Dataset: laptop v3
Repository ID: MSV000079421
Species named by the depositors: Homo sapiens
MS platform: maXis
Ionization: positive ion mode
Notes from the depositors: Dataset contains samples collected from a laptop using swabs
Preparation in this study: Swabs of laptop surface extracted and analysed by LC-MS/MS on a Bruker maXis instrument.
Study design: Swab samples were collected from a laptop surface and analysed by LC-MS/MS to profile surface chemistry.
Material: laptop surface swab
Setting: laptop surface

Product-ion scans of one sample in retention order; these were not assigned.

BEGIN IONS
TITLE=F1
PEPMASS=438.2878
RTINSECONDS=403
109.0985 6
118.9100 6
120.0904 6
123.0790 6
125.0913 6
157.0918 6
161.0974 6
163.1534 7
171.1017 7
206.9850 7
214.0723 7
225.1596 6
269.1981 6
279.2346 6
281.0652 6
337.2879 6
436.2211 8
438.2891 100
END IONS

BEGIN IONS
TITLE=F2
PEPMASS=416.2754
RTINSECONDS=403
99.0790 4
105.0695 10
117.0653 5
133.0692 4
159.1121 4
173.1324 4
174.9888 5
175.1214 5
200.1644 5
207.0279 5
253.1508 5
297.2783 6
305.1956 5
312.2815 5
337.2221 4
359.2848 5
414.3294 7
416.2734 100
END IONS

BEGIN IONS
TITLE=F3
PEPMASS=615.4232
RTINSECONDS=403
111.0772 9
135.0539 9
142.0592 9
206.1362 10
213.1142 11
278.1823 11
280.1825 10
315.1505 12
317.1709 17
318.1792 9
319.1964 12
321.2354 10
339.2498 9
359.2170 12
408.2992 9
527.5171 9
613.4084 19
615.4221 100
END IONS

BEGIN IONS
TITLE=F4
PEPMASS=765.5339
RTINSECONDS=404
146.0714 1
184.0750 1
266.1476 1
413.3051 1
505.2139 1
763.4569 1
763.5045 1
765.5342 100
END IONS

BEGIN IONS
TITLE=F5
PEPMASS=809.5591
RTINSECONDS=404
98.1056 1
125.0948 1
184.0727 10
184.1009 1
263.1767 1
299.1891 2
383.1863 1
411.3119 1
465.3196 2
497.3174 2
515.3052 1
545.3732 2
577.3758 1
651.5063 1
805.5436 1
806.5652 1
807.5317 3
809.5589 100
END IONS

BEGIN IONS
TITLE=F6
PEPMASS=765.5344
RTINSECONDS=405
111.0744 1
139.1073 1
151.1144 1
168.0718 1
227.1294 2
264.1711 1
280.1858 1
290.1386 1
303.2186 1
365.1952 1
367.2592 1
403.2759 1
507.3078 1
579.3864 1
762.4819 1
763.4619 1
763.5201 2
765.5336 100
END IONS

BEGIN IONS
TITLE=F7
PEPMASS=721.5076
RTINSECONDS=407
113.0341 1
186.0839 1
281.1351 1
348.2624 1
395.1941 1
424.3291 1
540.4151 1
561.2530 1
592.4088 1
636.6649 1
719.4833 1
721.5066 100
END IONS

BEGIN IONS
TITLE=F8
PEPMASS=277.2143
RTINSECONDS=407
45.0112 13
94.0746 9
99.8922 11
103.0571 11
106.0666 23
134.0595 58
135.0648 19
149.0473 10
150.0535 72
150.0793 15
151.0622 100
152.0692 39
166.0862 38
183.1227 11
185.0166 12
193.0737 13
245.1126 15
275.1820 9
END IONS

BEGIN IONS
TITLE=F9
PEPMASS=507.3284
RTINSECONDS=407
91.0499 17
97.0703 15
98.0110 18
106.0747 16
123.1164 15
136.9881 17
163.0720 16
173.1365 15
186.1001 17
195.1377 15
196.1056 17
269.2523 17
280.2356 16
331.2235 16
465.3383 22
499.5574 20
505.3543 52
507.3303 100
END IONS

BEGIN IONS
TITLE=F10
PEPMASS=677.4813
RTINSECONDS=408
198.0850 1
302.1598 1
310.1624 1
347.2661 1
349.2709 1
353.2581 1
365.2572 1
435.3077 1
674.4527 1
675.4463 1
677.4809 100
END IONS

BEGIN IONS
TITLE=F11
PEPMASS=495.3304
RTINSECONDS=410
107.0807 26
121.0621 16
133.1077 17
134.1012 18
139.0791 18
161.1353 21
165.0589 16
212.0944 27
217.0468 18
238.1118 17
269.8968 17
377.1996 17
417.8047 16
424.9280 17
429.2921 17
493.3147 75
493.3969 20
495.3318 100
END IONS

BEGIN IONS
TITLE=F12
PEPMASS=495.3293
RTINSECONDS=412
95.0859 17
97.0644 15
133.1127 16
152.9939 14
161.1352 13
163.1508 24
165.1175 15
173.1496 15
184.1170 16
204.0884 16
211.0965 14
232.1384 14
267.1140 23
289.1571 14
379.2685 15
492.3407 20
493.3131 27
495.3297 100
END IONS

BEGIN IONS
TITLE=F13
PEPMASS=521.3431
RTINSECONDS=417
107.0825 13
109.1034 15
116.9275 14
150.1319 17
163.0795 15
173.1273 14
177.1284 14
193.9809 13
203.1449 14
212.0911 18
225.1622 13
239.1805 14
311.2745 15
316.2080 18
365.2812 15
437.2261 13
519.3570 24
521.3442 100
END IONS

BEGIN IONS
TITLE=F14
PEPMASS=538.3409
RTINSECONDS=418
95.0860 5
109.1026 5
131.0876 5
134.9983 5
154.0953 5
163.1187 6
213.1032 6
235.1261 5
245.1374 7
311.2770 5
338.6731 5
399.2285 5
532.6765 5
535.3549 11
535.3884 11
536.3235 5
536.3693 12
538.3425 100
END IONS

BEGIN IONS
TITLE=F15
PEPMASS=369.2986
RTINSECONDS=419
90.8697 12
105.0695 12
106.0768 10
119.0791 11
120.8674 12
133.0645 10
157.1017 8
159.0343 8
160.1145 10
163.9900 10
180.0945 9
198.0850 11
209.9624 13
231.9324 10
324.3221 11
327.2869 11
328.3310 14
369.2962 100
END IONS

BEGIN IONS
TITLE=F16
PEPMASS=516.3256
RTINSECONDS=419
167.0678 6
171.1198 7
173.1332 9
189.1616 12
191.0454 6
191.1059 6
191.1805 13
201.1601 7
231.1427 6
243.1324 6
257.7688 6
277.1745 7
369.3236 6
469.3643 9
513.3603 18
514.3488 6
514.3719 6
516.3278 100
END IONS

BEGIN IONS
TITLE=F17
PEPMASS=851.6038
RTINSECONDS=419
107.0820 4
123.0040 4
177.1471 4
179.0925 4
210.1612 5
310.2010 5
333.2095 4
389.1924 6
507.3389 5
570.3775 4
593.3725 5
650.2846 4
650.4196 4
713.4576 4
808.0474 4
849.5317 11
849.5807 9
851.6047 100
END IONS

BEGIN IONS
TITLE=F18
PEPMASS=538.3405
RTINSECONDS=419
97.1016 18
125.0925 17
153.1194 19
173.1278 24
181.1207 17
201.1600 18
231.1384 17
239.1623 25
269.1425 17
309.2771 17
324.2612 22
325.2666 17
457.3387 18
494.3575 22
535.3518 49
535.4269 19
536.3717 34
538.3397 100
END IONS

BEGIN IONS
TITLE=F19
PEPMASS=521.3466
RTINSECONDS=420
97.1056 12
107.0869 12
110.0602 13
110.1124 14
160.0868 14
173.1025 14
177.0889 12
187.0617 11
189.1071 12
193.1281 13
208.0592 12
227.1226 11
233.1666 12
249.1453 15
275.2282 15
507.3678 12
519.3594 19
521.3390 100
END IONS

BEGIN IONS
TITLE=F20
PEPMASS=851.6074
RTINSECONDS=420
163.1074 3
164.1096 4
325.2608 4
493.3098 4
601.3851 3
627.3858 3
649.4527 3
683.5199 3
790.5452 3
795.4894 3
807.9964 3
808.0452 3
847.5164 3
847.5668 3
848.5099 4
849.5419 5
849.5760 8
851.6049 100
END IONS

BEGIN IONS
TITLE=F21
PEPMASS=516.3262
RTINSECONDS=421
120.0946 8
131.0466 7
173.1295 10
177.1285 8
189.1863 9
203.1461 10
216.0773 8
246.1908 8
392.0887 8
429.2998 7
447.2921 10
448.3062 9
451.3217 8
479.3753 9
497.3503 13
513.3538 31
514.3607 26
516.3236 100
END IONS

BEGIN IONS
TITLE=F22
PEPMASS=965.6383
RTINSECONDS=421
91.9591 5
133.1126 4
175.1780 5
273.1864 4
278.2516 4
307.1870 7
334.1960 5
456.2440 5
489.7476 4
661.4523 4
681.4292 4
683.3779 5
703.4850 5
945.6365 7
961.1788 5
961.6754 5
963.6160 5
965.6354 100
END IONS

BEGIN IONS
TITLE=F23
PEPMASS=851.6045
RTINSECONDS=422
140.1151 4
149.1005 4
156.1335 4
189.1315 4
223.0991 4
233.0891 4
293.2151 5
308.1552 4
502.2896 4
556.3730 4
683.4810 5
693.4030 4
807.9861 4
831.5378 4
847.4706 5
848.5884 4
849.5503 10
851.6036 100
END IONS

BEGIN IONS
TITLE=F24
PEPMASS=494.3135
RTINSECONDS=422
133.1172 11
149.0665 13
167.0317 11
183.0617 13
222.2030 12
290.0298 11
321.2350 17
328.2826 15
362.2682 12
381.2723 15
381.2969 20
415.3282 11
423.3022 12
424.2965 11
465.3975 11
491.3345 15
492.3412 15
494.3136 100
END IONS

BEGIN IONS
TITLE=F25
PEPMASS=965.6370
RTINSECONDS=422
165.0714 11
184.0737 13
202.0988 11
257.0698 10
307.1367 9
366.7139 10
375.3243 9
483.2778 11
495.3209 12
497.3387 10
567.3679 13
673.4604 12
714.3600 11
961.5553 13
961.6733 10
963.5936 19
963.6427 17
965.6424 100
END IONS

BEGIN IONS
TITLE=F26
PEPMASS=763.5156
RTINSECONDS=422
63.9609 9
104.0425 12
123.0835 9
150.0734 9
316.6926 10
439.1785 9
451.2888 14
481.7534 9
483.3856 9
527.3245 10
579.3958 13
612.9109 9
631.4217 12
705.3426 9
726.9959 9
761.5104 15
761.8479 9
763.5125 100
END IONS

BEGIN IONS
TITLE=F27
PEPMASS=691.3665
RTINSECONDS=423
111.0470 14
133.0782 14
193.0128 14
298.2008 15
317.1783 26
339.2477 15
365.1323 18
391.2472 18
401.2357 22
487.3212 14
549.3515 22
571.4160 35
630.4077 14
673.4492 14
687.4924 14
688.4570 21
689.4647 35
691.3671 100
END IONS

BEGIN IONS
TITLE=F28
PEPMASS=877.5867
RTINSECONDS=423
165.1276 2
187.1512 2
279.1521 2
290.0976 2
304.1365 2
343.2739 2
383.2148 2
408.1620 2
533.3328 2
537.3679 3
586.3110 2
595.3371 2
595.4566 2
759.5280 2
874.6041 3
875.5265 6
875.5892 6
877.5828 100
END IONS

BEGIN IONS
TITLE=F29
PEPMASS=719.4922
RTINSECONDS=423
107.0888 8
121.1079 6
134.0365 5
183.0445 5
219.2104 5
229.1483 5
285.2610 5
323.1553 6
335.7480 5
394.2574 5
439.2578 5
463.2464 6
496.2778 5
505.3606 5
715.4899 5
716.4795 9
717.4641 19
719.4886 100
END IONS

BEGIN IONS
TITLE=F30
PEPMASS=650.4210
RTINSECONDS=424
123.1229 8
162.9043 9
285.6911 8
325.1893 10
349.1842 11
368.2807 8
542.3625 8
545.3630 8
580.3939 8
626.6338 8
647.3341 12
647.4157 29
647.4511 30
648.1046 9
648.3765 10
648.4378 39
648.7762 12
650.4244 100
END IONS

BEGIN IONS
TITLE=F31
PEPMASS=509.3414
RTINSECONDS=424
91.0574 9
119.0887 16
120.0488 8
133.1057 8
172.0808 9
189.0823 8
191.1689 9
208.8887 9
211.0858 13
299.2543 15
319.2067 8
451.2921 8
469.3254 9
491.3418 8
495.3501 13
507.3266 25
507.3565 10
509.3431 100
END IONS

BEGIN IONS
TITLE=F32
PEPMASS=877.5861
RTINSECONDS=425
88.8939 3
127.0394 3
149.1018 3
158.1044 3
281.1350 3
283.0153 5
411.2292 3
575.4067 4
596.3354 5
629.4697 3
702.3832 3
707.4781 4
836.1033 3
873.5881 4
874.5524 4
875.5764 7
875.7432 4
877.5829 100
END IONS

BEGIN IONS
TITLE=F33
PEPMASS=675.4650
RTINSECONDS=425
167.1011 7
184.0748 10
189.1268 7
213.1205 5
223.1525 6
259.0760 5
335.1836 6
338.2048 5
401.2249 7
403.2354 8
475.2721 5
515.3652 7
616.4264 5
642.9346 5
672.4315 7
673.4349 11
673.4751 8
675.4652 100
END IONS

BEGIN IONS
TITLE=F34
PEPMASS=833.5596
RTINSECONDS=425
139.0344 2
149.0916 2
151.1106 2
173.1230 2
179.1429 2
193.7706 2
229.1533 2
277.1746 2
351.2065 2
363.1924 2
491.2847 3
532.3308 2
551.3076 4
552.3128 3
829.5671 2
831.4972 3
831.5477 2
833.5587 100
END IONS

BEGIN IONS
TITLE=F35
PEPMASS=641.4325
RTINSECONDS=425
161.1022 3
225.1534 3
261.7717 3
321.2066 3
343.1887 4
345.2058 7
363.2796 3
371.2460 4
376.7590 3
495.3083 3
593.3552 4
606.3896 9
606.8960 5
607.4061 4
638.3895 3
638.4537 4
639.4348 10
641.4344 100
END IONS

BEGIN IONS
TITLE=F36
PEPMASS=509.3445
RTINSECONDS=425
109.0611 9
121.0663 8
149.1346 8
153.0577 11
155.1288 8
158.0977 10
163.0287 10
167.1165 10
173.0998 9
191.1085 8
223.1467 8
254.1481 10
275.1137 14
296.1887 8
337.2693 8
339.1673 8
507.3335 15
509.3436 100
END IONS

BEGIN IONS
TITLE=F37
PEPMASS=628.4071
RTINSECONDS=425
177.1470 8
233.1483 9
283.2629 11
285.1839 8
313.1814 10
319.2245 10
331.1889 9
375.2012 10
389.2485 9
421.3030 9
431.3088 11
447.2886 13
505.3330 8
511.3238 10
625.3884 15
625.4362 8
626.4193 14
628.4082 100
END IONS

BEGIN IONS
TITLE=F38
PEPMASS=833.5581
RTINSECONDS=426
134.1057 3
184.0752 4
200.1024 3
201.1502 3
219.1723 3
227.1338 3
267.1756 3
277.1416 3
294.2103 3
331.1945 3
373.2280 3
405.2028 4
551.2956 4
653.4763 3
659.5770 3
760.1260 3
831.5391 6
833.5600 100
END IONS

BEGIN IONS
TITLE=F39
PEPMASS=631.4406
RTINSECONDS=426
115.0600 3
121.0992 3
159.0844 3
166.0745 3
213.1061 3
233.0785 3
233.1210 3
333.1570 4
333.1907 4
375.1998 7
515.3674 4
560.3958 3
581.8181 3
593.4014 5
628.4116 4
629.4102 6
629.4404 11
631.4379 100
END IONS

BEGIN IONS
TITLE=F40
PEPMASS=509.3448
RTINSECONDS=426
94.1151 11
107.0840 15
159.1120 10
173.1367 9
189.0087 8
190.1696 8
197.0770 25
217.0109 8
222.2417 8
245.1406 8
251.0888 9
251.1182 8
313.2759 45
321.2472 15
450.3157 10
506.3673 9
507.3364 18
509.3473 100
END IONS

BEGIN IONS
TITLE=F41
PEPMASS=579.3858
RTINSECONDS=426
146.1001 16
155.1090 16
171.1328 16
173.1328 20
246.2315 16
251.1392 23
293.2256 17
313.2767 18
400.1549 17
427.3863 16
445.3262 19
495.3616 16
539.3754 23
540.4096 17
576.8885 17
577.3829 26
577.4020 33
579.3831 100
END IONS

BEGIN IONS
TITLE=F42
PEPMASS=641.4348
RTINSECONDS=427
129.1008 3
140.8175 3
169.1226 3
183.1215 3
267.1561 3
313.2728 3
317.1709 4
345.2112 5
347.2381 3
454.3264 4
529.3207 3
577.3848 3
637.4555 3
638.4152 4
638.4679 9
639.4533 12
639.5638 3
641.4347 100
END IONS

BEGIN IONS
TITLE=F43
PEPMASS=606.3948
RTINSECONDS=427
137.0974 11
171.1015 13
190.9794 11
287.1755 12
305.1798 17
340.2853 13
351.2099 11
365.1355 13
463.3011 11
505.3494 11
539.3867 15
565.3512 26
566.3882 12
567.3543 12
603.3260 15
603.4407 65
604.4345 40
606.3976 100
END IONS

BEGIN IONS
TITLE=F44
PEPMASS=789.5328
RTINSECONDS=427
173.1180 2
175.1412 2
184.0727 4
285.2677 2
288.1635 2
465.3141 2
486.2068 2
507.2748 3
507.3518 2
528.7228 2
785.5381 2
785.6265 2
786.0364 4
786.5426 5
786.5959 2
787.4891 3
787.5258 5
789.5316 100
END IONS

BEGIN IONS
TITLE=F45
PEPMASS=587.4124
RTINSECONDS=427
118.0397 3
119.0834 5
138.1775 3
149.1273 3
171.1378 3
301.3029 3
323.1303 4
331.1751 4
361.2506 3
395.3123 4
439.4744 3
516.3542 3
570.5432 4
584.3854 18
584.8869 16
585.3909 8
585.8857 6
587.4117 100
END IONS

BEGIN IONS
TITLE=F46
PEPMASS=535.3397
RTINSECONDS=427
95.1034 8
121.1013 9
142.0685 8
181.0965 8
261.1478 9
287.0843 8
294.1080 8
347.2534 8
353.2675 8
362.2493 8
427.5093 9
458.2595 8
462.2911 9
467.3533 10
475.3112 23
532.3699 9
533.3699 9
535.3382 100
END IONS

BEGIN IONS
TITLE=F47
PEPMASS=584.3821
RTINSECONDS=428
95.0859 10
105.0653 8
107.0862 8
137.1323 11
177.1337 8
230.1790 8
244.1202 8
261.1445 18
287.1505 8
345.2183 8
469.3229 11
515.3605 10
523.2881 8
581.3756 17
581.4110 18
581.5073 8
582.3933 19
584.3781 100
END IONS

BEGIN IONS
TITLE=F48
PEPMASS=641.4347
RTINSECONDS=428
149.1540 4
212.0940 5
261.1735 5
265.1380 4
299.2388 6
311.2768 6
319.2244 4
333.2385 5
345.2042 7
346.2092 4
523.3281 4
557.7341 4
608.4028 4
638.4572 14
639.3751 8
639.4521 12
639.5513 5
641.4363 100
END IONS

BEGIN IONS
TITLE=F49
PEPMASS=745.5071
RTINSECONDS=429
148.1187 3
160.9861 4
177.1607 3
319.2457 3
348.1953 3
353.2227 3
409.2112 3
427.2585 4
431.2785 3
433.2890 4
458.2754 3
459.3286 3
463.2499 4
481.7839 3
589.4160 3
687.4274 3
743.4967 3
745.5059 100
END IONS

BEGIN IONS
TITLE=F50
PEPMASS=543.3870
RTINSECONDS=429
105.0796 5
109.0963 5
121.0991 5
126.0260 5
147.0727 5
175.0885 4
230.2363 5
319.2528 5
353.1741 6
356.2001 6
363.1013 5
496.3929 5
540.3553 14
540.8535 25
541.3578 4
541.3987 4
541.8642 8
543.3849 100
END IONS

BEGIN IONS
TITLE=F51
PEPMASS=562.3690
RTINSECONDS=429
107.0929 5
135.1171 6
181.1179 7
195.1181 5
206.0845 5
208.1393 5
233.1025 7
235.1305 9
261.1423 11
321.2387 5
359.2148 7
381.2457 5
444.4995 6
497.2617 5
505.5751 5
559.4155 100
560.4176 40
562.3677 58
END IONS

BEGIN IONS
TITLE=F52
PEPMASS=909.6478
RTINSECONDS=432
210.7697 2
227.1269 2
366.1885 4
447.2625 2
473.2581 3
505.3295 3
507.3560 3
523.3449 2
531.3105 2
557.3350 4
580.9401 2
599.4360 3
615.4291 3
657.4485 2
847.5962 3
905.5823 4
907.6227 4
909.6464 100
END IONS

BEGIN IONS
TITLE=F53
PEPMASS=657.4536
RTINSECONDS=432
102.0521 6
107.0860 7
125.0946 8
183.1198 8
198.1296 5
233.1937 7
269.1096 5
313.2670 8
321.2339 6
333.1631 6
345.2022 6
375.1980 6
387.2426 7
514.3678 6
575.3458 5
654.4417 10
655.4284 15
657.4537 100
END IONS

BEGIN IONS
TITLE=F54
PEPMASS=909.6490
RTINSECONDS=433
265.1486 3
283.0154 3
341.3095 3
365.2660 4
366.2649 3
404.2066 3
441.2335 3
463.3395 3
465.2549 3
467.3160 3
494.3618 3
509.3376 3
567.3632 3
650.3249 3
906.6434 5
907.5291 5
907.5790 7
909.6482 100
END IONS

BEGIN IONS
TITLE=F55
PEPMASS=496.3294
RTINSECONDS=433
109.0632 9
111.0827 10
123.0811 9
125.0960 9
137.1347 9
141.0912 9
179.0578 8
184.0738 8
226.9506 10
260.1687 8
355.4389 8
397.2007 8
422.0913 8
481.3559 14
493.3643 13
494.3332 11
494.3647 12
496.3307 100
END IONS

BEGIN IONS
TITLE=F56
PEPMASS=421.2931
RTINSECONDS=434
128.0567 9
133.1011 9
135.1089 8
145.0563 10
145.1016 11
151.0714 10
159.1169 14
180.1050 8
183.1118 9
192.0994 9
195.1181 9
265.1445 11
268.1938 11
281.1982 9
323.2769 9
365.3215 12
419.3012 11
421.2943 100
END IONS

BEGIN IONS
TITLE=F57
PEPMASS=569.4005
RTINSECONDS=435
93.0788 13
97.1067 14
113.0975 12
133.0965 11
140.1551 13
150.1354 14
207.1023 14
255.1667 11
265.2529 11
299.1563 16
399.3157 12
418.3611 12
493.4378 13
497.3327 11
507.3399 18
567.3577 14
567.4054 14
569.3980 100
END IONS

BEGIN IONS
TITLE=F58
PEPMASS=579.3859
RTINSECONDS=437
53.0023 12
116.1054 11
139.0719 11
151.0739 12
181.0777 13
191.1140 11
214.1436 13
251.1240 11
267.1270 13
281.2149 12
296.1852 12
309.0285 11
321.1234 15
323.1518 20
380.2563 12
576.3851 20
577.3727 50
579.3872 100
END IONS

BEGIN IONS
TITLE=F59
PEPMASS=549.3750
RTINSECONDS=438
80.8928 6
85.0680 5
211.0948 21
212.1011 7
233.0743 6
247.0526 6
257.1717 6
290.1110 7
323.3196 5
339.2859 15
340.2762 7
343.2295 7
361.2846 6
481.4608 5
487.3221 7
547.3429 21
547.4097 9
549.3756 100
END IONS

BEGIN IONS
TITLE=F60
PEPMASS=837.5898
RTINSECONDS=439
109.1046 8
184.0706 6
268.9627 6
273.2322 5
280.1586 5
319.0750 5
337.1959 6
338.1094 6
493.3536 5
523.3516 11
639.4216 5
817.5305 5
833.5978 6
834.5400 5
834.5878 11
835.5330 10
835.5871 8
837.5864 100
END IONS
